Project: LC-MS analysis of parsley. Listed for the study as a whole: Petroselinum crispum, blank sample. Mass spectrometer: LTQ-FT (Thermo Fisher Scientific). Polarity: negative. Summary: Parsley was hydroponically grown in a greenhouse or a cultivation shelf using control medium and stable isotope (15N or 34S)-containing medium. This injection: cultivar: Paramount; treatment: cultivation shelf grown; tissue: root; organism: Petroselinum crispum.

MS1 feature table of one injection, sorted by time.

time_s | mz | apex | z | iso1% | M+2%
790 | 729.254 | 4.3e4 | 1 | 38 | -
790 | 1014.317 | 4.0e4 | - | - | -
790 | 614.149 | 3.3e4 | - | - | -
790 | 690.918 | 3.0e4 | - | - | -
790 | 483.075 | 2.8e4 | - | - | -
790 | 387.108 | 2.7e4 | - | - | -
790 | 789.615 | 2.3e4 | - | - | -
790 | 181.071 | 2.1e4 | - | - | -
790 | 516.235 | 1.9e4 | - | - | -
790 | 345.463 | 1.5e4 | - | - | -
790 | 417.125 | 1.5e4 | - | - | -
792 | 612.651 | 5.8e4 | - | - | -
792 | 1070.342 | 5.2e4 | 2 | 100 | -
792 | 847.076 | 3.4e4 | - | - | -
792 | 518.840 | 3.1e4 | - | - | -
792 | 207.051 | 2.4e4 | - | - | -
792 | 689.190 | 2.4e4 | - | - | -
792 | 519.590 | 2.3e4 | - | - | -
792 | 768.242 | 2.2e4 | - | - | -
792 | 552.738 | 2.1e4 | - | - | -
792 | 564.723 | 2.1e4 | - | - | -
792 | 1246.894 | 1.9e4 | - | - | -
792 | 611.609 | 1.6e4 | - | - | -
792 | 670.716 | 1.3e4 | - | - | -
792 | 733.193 | 1.2e4 | - | - | -
794 | 1074.329 | 7.2e4 | 2 | 73 | -
794 | 903.269 | 6.0e4 | 2 | 77 | -
794 | 1241.402 | 5.1e4 | 2 | 90 | -
794 | 748.650 | 4.4e4 | - | - | -
794 | 481.137 | 3.8e4 | - | - | -
794 | 1245.390 | 3.5e4 | 2 | 132 | -
794 | 690.933 | 3.4e4 | - | - | -
794 | 579.178 | 3.0e4 | - | - | -
794 | 1381.825 | 2.7e4 | - | - | -
794 | 1343.904 | 2.6e4 | - | - | -
794 | 552.753 | 2.5e4 | - | - | -
794 | 207.050 | 2.5e4 | - | - | -
794 | 1354.019 | 2.4e4 | - | - | -
794 | 482.427 | 2.1e4 | - | - | -
794 | 502.500 | 1.9e4 | - | - | -
794 | 449.944 | 1.4e4 | - | - | -
794 | 368.503 | 1.2e4 | - | - | -
797 | 719.202 | 3.9e4 | 1 | 33 | 33
797 | 614.168 | 3.4e4 | - | - | -
797 | 545.220 | 3.1e4 | - | - | -
797 | 491.126 | 2.5e4 | - | - | -
797 | 563.147 | 1.7e4 | - | - | -
797 | 552.761 | 1.3e4 | - | - | -
799 | 1151.369 | 3.5e4 | 2 | 87 | -
799 | 1155.355 | 3.0e4 | 2 | 173 | -
799 | 732.208 | 2.9e4 | 2 | 87 | -
799 | 891.255 | 2.6e4 | - | - | -
799 | 479.854 | 2.3e4 | - | - | -
799 | 1171.415 | 1.6e4 | - | - | -
799 | 750.994 | 1.5e4 | - | - | -
799 | 921.217 | 1.5e4 | - | - | -
799 | 527.076 | 1.3e4 | - | - | -
801 | 209.066 | 5.8e4 | - | - | -
801 | 1250.395 | 5.1e4 | 1 | 41 | -
801 | 773.220 | 5.0e4 | - | - | -
801 | 1007.332 | 4.9e4 | 1 | 38 | -
801 | 984.295 | 3.7e4 | 2 | 81 | -
801 | 813.234 | 2.8e4 | 2 | 85 | -
801 | 1215.392 | 2.7e4 | 1 | 66 | -
801 | 1236.383 | 2.7e4 | 2 | 75 | -
801 | 975.247 | 2.6e4 | - | - | -
801 | 419.141 | 2.4e4 | - | - | -
801 | 225.061 | 1.4e4 | - | - | -
801 | 974.322 | 1.4e4 | - | - | -
801 | 632.205 | 1.3e4 | - | - | -
803 | 191.056 | 5.3e4 | - | - | -
803 | 935.275 | 4.3e4 | 1 | 27 | -
803 | 601.130 | 3.8e4 | - | - | -
803 | 649.231 | 3.0e4 | - | - | -
803 | 1065.323 | 2.5e4 | - | - | -
803 | 1097.328 | 2.4e4 | - | - | -
803 | 1105.310 | 2.0e4 | - | - | -
803 | 881.255 | 1.5e4 | - | - | -
803 | 633.128 | 1.5e4 | - | - | -
803 | 992.236 | 1.3e4 | - | - | -
805 | 943.258 | 5.1e4 | 1 | 34 | -
805 | 991.349 | 3.7e4 | 1 | 49 | -
805 | 227.077 | 3.5e4 | - | - | -
805 | 601.138 | 3.4e4 | - | - | -
805 | 399.114 | 1.6e4 | - | - | -
806 | 254.052 | 2.7e4 | - | - | -
806 | 552.176 | 1.5e4 | - | - | -
806 | 779.185 | 1.4e4 | - | - | -
808 | 1123.322 | 3.1e4 | 1 | 44 | -
808 | 227.077 | 2.8e4 | - | - | -
808 | 536.147 | 2.7e4 | - | - | -
808 | 690.908 | 2.4e4 | - | - | -
808 | 653.215 | 2.0e4 | - | - | -
808 | 552.724 | 1.9e4 | - | - | -
808 | 531.157 | 1.6e4 | - | - | -
808 | 345.455 | 1.4e4 | - | - | -
808 | 789.602 | 1.3e4 | - | - | -
808 | 976.242 | 1.3e4 | - | - | -
810 | 665.215 | 5.3e4 | 1 | 27 | -
810 | 373.135 | 3.1e4 | - | - | -
